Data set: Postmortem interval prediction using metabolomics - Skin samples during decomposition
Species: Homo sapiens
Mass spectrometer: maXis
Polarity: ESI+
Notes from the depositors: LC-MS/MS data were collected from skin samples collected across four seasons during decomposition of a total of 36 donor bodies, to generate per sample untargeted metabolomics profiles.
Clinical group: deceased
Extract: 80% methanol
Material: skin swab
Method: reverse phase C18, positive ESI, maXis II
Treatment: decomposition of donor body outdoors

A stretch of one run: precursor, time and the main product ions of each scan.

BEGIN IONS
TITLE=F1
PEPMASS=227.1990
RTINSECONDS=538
227.199 100
214.118 16
191.159 15
END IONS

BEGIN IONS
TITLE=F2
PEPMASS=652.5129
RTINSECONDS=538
652.513 100
649.554 2
649.454 2
633.529 3
632.500 2
616.483 2
483.352 2
403.170 2
372.240 3
371.242 6
369.194 2
368.237 2
367.252 2
356.288 2
341.158 2
339.290 3
338.096 2
337.098 19
337.024 3
313.191 3
254.251 2
247.252 2
229.132 2
227.124 2
193.113 2
187.150 2
175.150 2
175.100 2
END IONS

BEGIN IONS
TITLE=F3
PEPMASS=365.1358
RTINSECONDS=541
194.187 84
182.095 50
170.163 87
95.081 100
END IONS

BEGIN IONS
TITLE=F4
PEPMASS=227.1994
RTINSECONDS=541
227.199 100
209.147 12
173.123 11
106.072 11
102.092 13
90.977 9
END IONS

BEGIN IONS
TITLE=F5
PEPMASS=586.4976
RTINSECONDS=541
586.494 100
557.543 6
549.464 7
536.419 7
411.367 10
404.335 18
377.304 7
376.305 13
345.285 6
312.232 8
301.157 6
297.251 6
285.112 6
283.291 7
283.266 7
256.226 6
255.251 30
255.218 23
254.247 98
228.206 21
227.209 31
226.219 96
226.146 7
199.193 7
198.189 16
198.159 8
189.078 6
150.129 8
END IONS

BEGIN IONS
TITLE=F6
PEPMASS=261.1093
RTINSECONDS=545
261.111 100
245.237 11
END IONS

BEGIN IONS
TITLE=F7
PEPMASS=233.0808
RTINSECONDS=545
233.079 100
233.043 24
233.022 20
END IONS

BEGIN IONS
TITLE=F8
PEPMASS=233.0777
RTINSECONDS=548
233.080 100
231.123 11
END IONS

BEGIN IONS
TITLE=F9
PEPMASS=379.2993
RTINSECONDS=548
267.121 6
239.128 11
177.105 9
116.995 7
98.983 100
98.963 15
END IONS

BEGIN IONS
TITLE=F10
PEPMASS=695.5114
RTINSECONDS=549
695.507 100
693.526 2
692.468 2
616.427 2
615.488 4
600.578 2
600.395 3
503.301 2
392.193 3
363.214 3
352.257 2
351.185 2
339.260 2
311.288 3
309.276 2
283.252 3
228.203 3
227.195 7
186.139 2
173.156 2
172.139 3
171.140 2
171.121 4
171.101 2
117.094 2
102.101 3
101.092 2
98.071 3
END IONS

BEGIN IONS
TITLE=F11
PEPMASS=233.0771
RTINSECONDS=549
233.076 100
190.892 15
103.041 19
END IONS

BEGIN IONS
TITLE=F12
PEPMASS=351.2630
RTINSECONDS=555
349.216 10
333.274 14
240.079 14
239.117 11
211.114 14
139.996 16
98.984 100
98.965 20
END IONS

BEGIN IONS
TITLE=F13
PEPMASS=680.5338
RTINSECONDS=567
680.543 100
678.427 5
538.417 3
456.346 3
393.052 3
367.129 6
366.142 12
366.120 8
365.135 63
365.030 4
360.282 3
349.281 3
341.385 3
338.100 3
337.104 31
337.018 4
336.173 4
335.292 3
302.254 3
302.148 3
257.228 6
256.232 25
255.229 13
244.758 3
229.205 7
228.203 15
227.200 16
211.134 3
END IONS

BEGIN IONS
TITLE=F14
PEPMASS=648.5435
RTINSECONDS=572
648.541 72
338.107 8
337.105 51
284.263 7
283.262 10
256.235 23
255.230 100
228.203 19
227.199 74
199.169 8
END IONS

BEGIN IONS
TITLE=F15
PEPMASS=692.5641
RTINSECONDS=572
692.562 85
311.295 10
284.267 7
283.261 15
256.234 25
255.230 100
228.202 8
227.198 86
199.174 7
171.131 7
139.031 4
END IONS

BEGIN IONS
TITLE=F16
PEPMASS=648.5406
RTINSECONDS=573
648.541 39
631.486 3
338.109 9
337.104 100
337.021 6
336.962 3
312.305 3
311.293 11
284.280 4
283.259 12
256.225 13
255.229 79
228.202 7
227.200 55
199.170 15
177.101 4
171.141 6
END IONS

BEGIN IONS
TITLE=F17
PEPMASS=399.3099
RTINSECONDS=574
399.308 100
397.296 29
338.088 16
337.093 9
291.259 9
263.260 19
97.063 5
END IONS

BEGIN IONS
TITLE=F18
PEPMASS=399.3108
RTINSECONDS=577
399.312 100
397.390 5
397.317 8
397.252 11
375.200 6
314.079 13
251.161 10
END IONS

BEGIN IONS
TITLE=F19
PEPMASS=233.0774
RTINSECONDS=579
233.362 6
233.329 3
233.078 100
233.024 11
END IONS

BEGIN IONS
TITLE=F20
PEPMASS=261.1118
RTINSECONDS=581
259.218 64
234.098 100
228.857 66
179.182 66
135.090 80
END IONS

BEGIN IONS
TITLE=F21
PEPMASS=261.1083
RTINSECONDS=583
261.112 100
END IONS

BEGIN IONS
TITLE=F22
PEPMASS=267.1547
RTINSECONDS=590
267.152 100
239.109 11
189.123 11
END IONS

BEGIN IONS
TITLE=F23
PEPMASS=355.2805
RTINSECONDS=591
355.280 100
353.247 13
353.199 6
336.183 8
318.208 9
189.103 13
END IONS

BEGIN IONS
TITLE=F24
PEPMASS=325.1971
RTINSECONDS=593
325.197 100
323.177 34
303.968 20
257.258 17
257.036 22
252.205 12
98.974 18
END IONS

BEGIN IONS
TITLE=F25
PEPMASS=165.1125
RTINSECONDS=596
165.116 100
148.161 3
148.081 12
124.071 6
123.097 12
83.061 10
END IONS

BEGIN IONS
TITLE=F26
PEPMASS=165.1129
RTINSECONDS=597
165.116 100
148.157 5
107.048 10
END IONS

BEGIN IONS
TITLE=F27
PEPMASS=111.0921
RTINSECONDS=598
111.092 13
109.019 15
100.949 4
100.016 34
99.943 14
99.867 4
99.015 100
98.927 16
98.012 15
88.024 18
88.007 20
87.001 17
END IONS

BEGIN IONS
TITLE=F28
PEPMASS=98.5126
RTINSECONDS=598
97.008 47
96.012 57
87.001 100
END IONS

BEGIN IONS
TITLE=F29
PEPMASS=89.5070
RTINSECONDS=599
87.005 100
86.981 11
81.942 7
END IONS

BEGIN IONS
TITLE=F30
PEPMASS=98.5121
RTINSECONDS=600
97.011 81
90.952 66
89.958 74
87.008 100
END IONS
